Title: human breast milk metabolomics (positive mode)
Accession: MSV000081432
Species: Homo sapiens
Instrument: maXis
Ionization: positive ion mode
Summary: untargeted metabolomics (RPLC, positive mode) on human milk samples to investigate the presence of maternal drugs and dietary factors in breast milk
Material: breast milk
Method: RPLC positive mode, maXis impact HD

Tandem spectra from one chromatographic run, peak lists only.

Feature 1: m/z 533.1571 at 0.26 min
191.0404 100% | 200.0451 75% | 362.0978 75% | 272.0667 71% | 263.0598 44% | 182.0350 44% | 353.0916 42% | 321.0481 30% | 281.0706 29% | 344.0885 21%

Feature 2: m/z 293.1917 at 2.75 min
102.0915 100% | 202.1080 74% | 145.0502 74% | 101.0229 22% | 84.0805 22% | 123.1170 20% | 128.1097 16% | 81.0721 14% | 203.1108 13% | 99.0441 12%

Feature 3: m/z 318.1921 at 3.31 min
124.1125 100% | 125.1147 20% | 131.0021 19% | 118.0873 18% | 167.0309 12% | 98.9733 11% | 242.0960 11% | 241.1474 10% | 135.9498 10% | 127.0384 10%

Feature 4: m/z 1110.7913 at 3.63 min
286.1764 100% | 183.1509 36% | 211.1451 24% | 287.1779 19% | 270.1472 11% | 288.1781 10% | 366.1443 10% | 211.1830 9% | 836.7094 9% | 778.6219 9%

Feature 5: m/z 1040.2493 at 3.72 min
286.1774 100% | 183.1490 35% | 287.1770 13% | 215.1439 13% | 211.1459 12% | 288.1796 10% | 879.4193 9% | 189.1199 9% | 797.4604 8% | 1020.4525 8%

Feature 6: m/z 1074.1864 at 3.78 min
286.1771 100% | 211.1445 31% | 183.1494 19% | 287.1810 17% | 189.1251 13% | 385.2450 10% | 184.1530 6% | 386.2489 5% | 86.0945 5% | 500.3103 4%

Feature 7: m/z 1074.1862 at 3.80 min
286.1765 100% | 211.1448 32% | 287.1786 30% | 183.1512 19% | 86.0978 13% | 189.1227 9% | 385.2429 8% | 244.0909 8% | 423.4230 7% | 142.9610 7%

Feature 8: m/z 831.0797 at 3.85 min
286.1761 100% | 183.1499 55% | 211.1460 30% | 287.1780 24% | 184.1536 15% | 240.1328 13% | 373.1653 9% | 428.1802 9% | 774.3553 9% | 159.0748 9%

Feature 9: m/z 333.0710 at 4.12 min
333.0689 100% | 156.0807 21% | 230.0502 16% | 118.0919 15% | 157.0878 15% | 164.0483 14% | 195.0587 14% | 108.0466 14% | 244.0780 14% | 266.1097 14%

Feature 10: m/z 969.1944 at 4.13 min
659.1148 100% | 660.1167 39% | 333.0685 37% | 311.0909 14% | 661.1148 14% | 385.0552 13% | 186.0832 11% | 386.0584 9% | 367.0455 8% | 527.0177 8%

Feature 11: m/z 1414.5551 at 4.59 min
204.0867 100% | 138.0565 83% | 310.2130 50% | 366.1419 49% | 211.1434 40% | 423.2942 32% | 183.1498 29% | 226.1204 28% | 1143.6442 28% | 168.0651 26%

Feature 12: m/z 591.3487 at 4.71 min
278.1911 100% | 279.1941 28% | 233.1330 23% | 234.1366 6% | 117.0704 4% | 280.1965 4% | 191.0863 4% | 105.0694 3% | 179.0865 2% | 118.0728 1%

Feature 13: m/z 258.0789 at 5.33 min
237.1006 100% | 219.0907 47% | 130.9996 29% | 183.0693 29% | 201.0800 23% | 149.0103 23% | 255.1196 23% | 258.0752 21% | 167.0221 14% | 223.0800 14%

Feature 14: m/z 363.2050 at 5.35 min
237.1023 100% | 219.0899 39% | 201.0816 22% | 238.1001 18% | 255.1098 15% | 149.0131 14% | 101.0246 14% | 154.0932 14% | 226.9583 14% | 179.0963 14%

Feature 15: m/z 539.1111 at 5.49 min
539.1110 100% | 480.1029 12% | 537.0931 11% | 421.0770 9% | 457.0669 9% | 359.1526 8% | 464.1047 8% | 396.0575 7% | 233.1185 7% | 105.1131 7%

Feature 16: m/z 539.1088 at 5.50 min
539.1085 100% | 480.0889 17% | 482.0897 17% | 422.1011 12% | 470.1979 11% | 124.1091 11% | 195.0410 11% | 319.9536 11% | 335.2834 11% | 449.4702 11%

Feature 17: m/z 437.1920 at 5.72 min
437.1950 100% | 139.0405 15% | 217.9967 14% | 391.2225 12% | 378.1736 12% | 295.0430 12% | 130.9782 11% | 156.8918 11% | 288.0748 11% | 330.0016 11%

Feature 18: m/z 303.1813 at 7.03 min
171.0139 100% | 137.0108 43% | 153.0062 35% | 121.0163 23% | 155.0205 16% | 237.1026 15% | 172.0164 13% | 139.0063 13% | 173.0117 12% | 138.0113 11%

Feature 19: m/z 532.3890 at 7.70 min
532.3914 100% | 246.9389 24% | 368.8805 22% | 190.9624 22% | 290.8785 22% | 134.1019 21% | 311.2423 20% | 413.3076 20% | 172.0984 20% | 477.3417 20%

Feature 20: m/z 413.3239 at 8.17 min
413.3258 100% | 224.1739 7% | 274.1085 7% | 188.1326 6% | 208.1121 6% | 216.0611 6% | 353.2558 6% | 201.1908 6% | 322.8333 6% | 155.0349 6%

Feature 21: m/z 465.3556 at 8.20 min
465.3549 100% | 353.2280 16% | 172.1004 15% | 154.0562 13% | 340.1713 13% | 137.0226 13% | 385.8621 13% | 171.1472 12% | 163.8847 12% | 240.0804 12%

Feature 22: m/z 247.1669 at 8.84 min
124.0862 100% | 107.0616 42% | 148.0881 28% | 165.1125 24% | 132.9698 11% | 99.0903 11% | 101.0589 11% | 149.9566 11% | 121.9620 10% | 107.9654 10%

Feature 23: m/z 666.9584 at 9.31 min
87.0449 100% | 646.4360 76% | 417.2482 75% | 113.1008 63% | 255.1698 58% | 284.8211 58% | 88.0471 56% | 622.0411 54% | 115.0775 53% | 404.8528 50%

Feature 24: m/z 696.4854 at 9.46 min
87.0453 100% | 203.1337 86% | 675.9442 62% | 158.9664 54% | 676.4619 51% | 675.4637 47% | 145.0870 36% | 371.2433 33% | 400.2427 32% | 191.0705 31%

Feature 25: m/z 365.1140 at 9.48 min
365.1125 100% | 184.8939 20% | 149.1352 11% | 219.1533 11% | 184.9924 9% | 149.0308 9% | 240.0917 9% | 197.0798 9% | 320.2486 9% | 99.0465 9%

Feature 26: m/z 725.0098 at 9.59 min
87.0457 100% | 203.1339 56% | 145.0887 53% | 117.0925 50% | 261.1779 45% | 200.1279 43% | 533.3356 37% | 458.2936 35% | 206.9976 34% | 115.0792 31%

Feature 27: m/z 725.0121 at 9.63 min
87.0473 100% | 203.1360 98% | 200.1257 74% | 117.0976 44% | 233.1863 44% | 145.0890 43% | 457.2855 36% | 704.4808 34% | 224.9398 33% | 226.9610 33%

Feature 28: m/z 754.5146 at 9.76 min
87.0457 100% | 203.1292 64% | 446.7151 57% | 233.1705 56% | 533.3307 42% | 226.9563 40% | 279.9849 39% | 734.9889 38% | 184.8860 37% | 261.1733 37%

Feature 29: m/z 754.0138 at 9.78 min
87.0453 100% | 203.1284 30% | 261.1682 29% | 254.0934 24% | 359.2012 24% | 733.4940 23% | 319.2105 23% | 417.2415 23% | 371.2381 19% | 175.9508 18%

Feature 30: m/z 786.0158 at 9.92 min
786.0173 100% | 87.0428 31% | 203.1305 18% | 429.2886 12% | 341.1990 11% | 184.0737 11% | 200.1263 10% | 707.4438 10% | 313.1978 10% | 476.2929 9%

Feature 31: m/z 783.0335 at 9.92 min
203.1306 100% | 200.1230 56% | 87.0427 55% | 762.4987 53% | 145.0842 38% | 763.0106 35% | 115.0774 30% | 229.0154 29% | 87.0047 28% | 335.1893 27%

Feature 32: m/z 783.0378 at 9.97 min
87.0445 100% | 88.0478 36% | 261.1654 34% | 203.1274 33% | 200.1170 32% | 255.1528 31% | 157.1216 30% | 573.3641 30% | 233.1788 28% | 229.1467 23%

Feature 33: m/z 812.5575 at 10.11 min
87.0439 100% | 203.1283 89% | 117.0888 51% | 162.9980 41% | 200.1212 40% | 417.2411 38% | 792.0266 36% | 791.5391 35% | 261.1696 35% | 475.2812 33%

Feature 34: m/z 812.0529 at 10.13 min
87.0441 100% | 203.1303 83% | 261.1649 73% | 226.9509 47% | 475.2880 47% | 175.1329 43% | 707.4545 41% | 157.1232 40% | 791.5291 37% | 233.1773 36%

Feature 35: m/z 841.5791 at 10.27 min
203.1267 100% | 87.0450 77% | 117.0921 50% | 417.2570 40% | 820.5495 38% | 229.1406 38% | 359.2004 38% | 175.1320 37% | 261.1679 34% | 200.1199 34%

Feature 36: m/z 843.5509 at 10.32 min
843.5510 100% | 203.1283 25% | 200.1210 21% | 145.0868 18% | 229.1446 16% | 371.2398 13% | 87.0429 12% | 261.1656 12% | 157.1174 11% | 115.0763 11%

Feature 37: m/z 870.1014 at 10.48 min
203.1303 100% | 87.0461 62% | 117.0913 62% | 341.1982 58% | 417.2484 54% | 418.2495 51% | 475.2918 51% | 145.0884 49% | 115.0759 47% | 590.3615 47%

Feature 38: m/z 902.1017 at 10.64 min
902.1001 100% | 87.0462 38% | 258.1631 24% | 117.0881 24% | 203.1301 20% | 316.2035 17% | 475.2790 17% | 157.1211 17% | 319.2204 14% | 229.1450 13%

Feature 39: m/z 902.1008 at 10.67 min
902.1000 100% | 87.0440 37% | 203.1308 35% | 200.1196 33% | 417.2366 28% | 878.5884 28% | 175.1414 26% | 258.1588 24% | 766.4968 23% | 88.0462 23%

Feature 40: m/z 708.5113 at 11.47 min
551.3301 100% | 607.3918 95% | 495.2669 81% | 663.4555 79% | 608.3937 48% | 664.4556 35% | 552.3314 33% | 705.4849 20% | 439.2033 18% | 496.2716 18%

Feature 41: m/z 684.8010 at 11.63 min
87.0435 100% | 671.1113 66% | 97.0648 66% | 88.0466 62% | 154.0619 60% | 116.9524 59% | 510.8262 56% | 628.2578 56% | 261.1783 55% | 591.3721 55%

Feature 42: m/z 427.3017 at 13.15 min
427.3005 100% | 209.0242 21% | 212.1135 21% | 193.0081 19% | 248.7467 19% | 277.1502 19% | 90.9746 18% | 184.1093 18% | 272.1430 17% | 179.1356 17%

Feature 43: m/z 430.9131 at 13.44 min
365.1066 100% | 158.9650 52% | 87.0453 27% | 429.2869 27% | 162.0169 20% | 226.9519 20% | 90.9787 20% | 186.1119 20% | 261.0665 19% | 333.7852 19%

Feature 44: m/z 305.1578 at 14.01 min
305.1574 100% | 91.0596 12% | 150.1095 9% | 246.2207 8% | 136.1120 8% | 234.1242 8% | 288.1893 8% | 246.1583 7% | 247.1542 7% | 162.0956 6%
